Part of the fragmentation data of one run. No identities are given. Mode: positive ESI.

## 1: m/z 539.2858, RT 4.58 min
#m/e I(rel)
148.006 1000
149.003 87
199.147 107
208.060 102
217.162 89
242.199 95
309.222 91
320.245 88
337.247 137
338.254 123
395.260 189
413.263 345
463.268 91
464.267 151
465.272 96
484.250 541
485.248 173
500.226 102
502.261 549
520.269 128
521.261 88
536.228 99

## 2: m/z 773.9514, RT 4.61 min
#m/e I(rel)
337.253 101
462.270 1000
463.274 289
464.271 89
480.281 632
481.284 192
482.282 67
498.293 592
499.297 195
500.293 57
516.300 296
517.306 68

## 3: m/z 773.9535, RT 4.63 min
#m/e I(rel)
260.112 30
272.172 30
337.254 58
368.182 43
462.269 1000
463.218 53
463.275 402
464.261 77
480.215 45
480.281 793
481.285 125
482.287 39
498.294 344
499.241 34
499.297 163
500.210 33
500.293 52
516.303 353
517.301 82

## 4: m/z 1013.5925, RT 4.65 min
#m/e I(rel)
260.103 38
337.256 115
338.245 36
373.203 42
462.210 43
462.272 1000
463.278 182
464.273 52
465.286 61
478.260 39
480.279 940
481.286 236
482.287 109
498.291 783
499.255 48
499.300 287
500.285 51
516.304 223
517.299 72
538.278 62
556.245 38
1013.604 38

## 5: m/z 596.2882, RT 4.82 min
#m/e I(rel)
184.069 52
462.267 86
518.148 52
536.243 53
540.260 56
554.250 110
555.243 47
557.357 69
558.278 77
560.250 52
576.237 102
576.272 227
577.257 115
594.202 50
594.274 1000
596.286 324

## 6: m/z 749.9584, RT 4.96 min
#m/e I(rel)
464.284 1000
465.288 304
466.283 70
482.296 304
483.297 96
484.294 36
500.303 57

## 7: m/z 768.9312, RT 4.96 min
#m/e I(rel)
339.268 34
464.220 75
464.289 1000
465.284 253
466.292 118
467.291 32
482.294 206
483.296 43
484.303 51
500.299 34
522.293 95

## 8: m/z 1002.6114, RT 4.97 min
#m/e I(rel)
464.285 1000
465.290 350
466.289 97
482.297 317
483.303 99
500.308 79

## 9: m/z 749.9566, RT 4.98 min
#m/e I(rel)
464.283 1000
465.286 253
466.282 87
482.295 268
483.298 105
500.304 72

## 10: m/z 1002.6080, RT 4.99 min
#m/e I(rel)
464.283 1000
465.287 342
466.285 102
482.295 295
483.298 104
500.305 77
501.309 30

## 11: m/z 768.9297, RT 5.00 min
#m/e I(rel)
149.130 40
161.133 37
271.183 36
462.274 80
464.284 1000
465.282 289
466.282 173
482.287 156
483.304 108
485.295 31
486.257 44
500.191 34
500.302 47
504.283 75
516.313 40
517.349 34
522.291 106
523.290 50
524.276 53

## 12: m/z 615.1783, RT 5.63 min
#m/e I(rel)
120.080 25
121.101 32
159.031 25
184.079 51
190.137 36
229.179 32
244.208 27
246.923 27
306.270 30
351.191 30
383.333 34
499.123 35
556.161 123
557.174 62
597.172 46
598.185 39
615.181 1000

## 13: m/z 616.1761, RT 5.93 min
#m/e I(rel)
498.151 32
555.167 22
557.165 441
558.169 165
559.161 25
614.178 57
616.177 1000

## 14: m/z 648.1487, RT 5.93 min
#m/e I(rel)
117.078 75
146.079 62
256.933 58
293.081 57
338.149 53
360.093 66
462.273 61
524.129 53
542.131 66
589.148 86
589.224 53
590.145 87
613.148 56
613.192 63
615.157 539
616.177 267
617.176 80
632.814 54
633.128 125
646.133 53
648.147 1000

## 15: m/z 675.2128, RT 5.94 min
#m/e I(rel)
120.079 53
133.102 55
159.076 48
184.074 142
293.208 81
311.216 78
497.302 58
521.145 131
527.183 60
557.161 101
558.171 98
594.158 85
598.209 52
614.192 60
615.172 53
616.080 50
616.114 121
616.177 1000
617.176 473
618.186 162
647.384 51
656.188 52

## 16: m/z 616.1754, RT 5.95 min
#m/e I(rel)
498.149 23
555.169 28
556.169 14
557.163 459
558.164 165
559.167 33
614.180 70
616.175 1000

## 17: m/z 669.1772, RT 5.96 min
#m/e I(rel)
86.101 31
129.108 36
184.065 73
213.170 31
313.240 39
557.179 51
614.181 125
616.178 1000
617.180 320
618.196 74
622.034 137

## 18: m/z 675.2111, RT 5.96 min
#m/e I(rel)
83.064 34
152.073 31
184.077 76
362.168 36
521.128 40
557.163 66
559.183 58
594.172 73
595.146 30
614.178 138
615.176 46
616.175 1000
617.183 449
618.167 98
638.161 39
656.180 61
657.174 35

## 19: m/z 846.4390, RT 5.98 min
#m/e I(rel)
91.050 34
104.108 33
107.085 49
111.043 61
119.085 676
127.046 33
133.069 33
135.080 299
136.087 34
147.068 38
184.069 30
281.139 272
282.139 51
283.139 53
415.116 63
415.214 1000
416.220 263
417.215 67
432.241 96
437.192 242
545.215 30

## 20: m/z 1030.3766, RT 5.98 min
#m/e I(rel)
437.206 34
614.176 51
615.188 35
616.078 36
616.177 1000
617.183 340
618.176 101
622.037 31

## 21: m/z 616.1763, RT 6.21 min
#m/e I(rel)
109.028 88
141.017 156
155.011 137
159.022 50
166.050 53
173.116 59
189.168 54
215.183 52
243.212 66
305.119 51
337.272 320
338.272 81
385.343 273
386.345 152
463.370 54
528.153 63
557.154 227
558.170 113
560.301 57
572.152 89
614.160 179
616.174 1000

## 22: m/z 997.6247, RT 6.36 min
#m/e I(rel)
184.072 902
185.076 33
520.339 1000
521.341 298
522.343 40

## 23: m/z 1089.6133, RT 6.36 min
#m/e I(rel)
104.107 46
138.055 30
184.073 1000
185.073 59
520.341 619
521.339 195
522.346 35
542.319 75
544.338 351
545.346 95
566.323 46
568.340 342
569.340 116
590.322 33
1087.658 108

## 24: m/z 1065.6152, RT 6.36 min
#m/e I(rel)
184.073 1000
185.076 57
520.338 631
521.343 195
522.348 33
542.318 56
544.340 505
545.341 173
546.337 35
566.320 50
568.334 88
1063.670 153

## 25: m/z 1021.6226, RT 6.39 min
#m/e I(rel)
86.088 46
184.073 1000
186.082 86
187.075 47
204.091 92
337.269 51
361.276 132
385.273 119
494.320 98
502.295 359
520.244 59
520.336 932
521.344 254
522.338 55
524.278 169
525.283 116
526.306 139
544.342 250
545.349 104
548.269 64
568.337 66
569.341 95

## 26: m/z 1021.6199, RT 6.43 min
#m/e I(rel)
104.103 54
120.084 60
138.053 59
184.073 197
220.154 55
483.289 53
502.312 63
520.339 1000
521.337 180
522.348 127

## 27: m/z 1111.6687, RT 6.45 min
#m/e I(rel)
104.107 152
184.074 104
544.338 1000
545.342 287
546.348 63
568.339 945
569.342 307
570.344 65
590.317 44
647.439 40
1111.677 446

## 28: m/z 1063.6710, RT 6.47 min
#m/e I(rel)
104.107 105
184.073 88
520.340 1000
521.342 283
522.346 53
542.323 61
544.340 925
545.342 299
546.344 50
647.441 37
1063.673 455

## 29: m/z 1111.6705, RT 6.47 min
#m/e I(rel)
104.107 328
105.111 52
138.047 39
184.074 151
366.143 40
483.253 53
507.254 47
520.342 95
542.317 362
543.318 70
544.282 111
544.339 1000
545.340 315
546.345 46
566.332 139
568.341 884
569.341 256
570.307 38
570.349 50
590.326 92
647.443 70
1111.673 445

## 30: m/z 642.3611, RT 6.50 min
#m/e I(rel)
86.059 77
97.030 83
110.057 113
128.071 108
129.062 46
140.071 131
141.077 104
151.075 649
151.149 46
152.069 232
153.129 50
170.082 226
175.074 50
188.093 127
220.041 65
293.114 72
294.071 48
339.290 1000
340.289 360
341.292 46
480.307 78
540.315 73

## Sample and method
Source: Mus musculus
MS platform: maXis
Background: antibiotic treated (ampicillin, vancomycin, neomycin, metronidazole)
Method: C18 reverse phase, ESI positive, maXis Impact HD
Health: healthy
Treatment: vehicle gavage
Extract: methanol-water (7:3)
Material: blood
Dataset: Antibiotic Mice All Tissue
Tags: Antibiotics, Bile Acids, Mice tissue
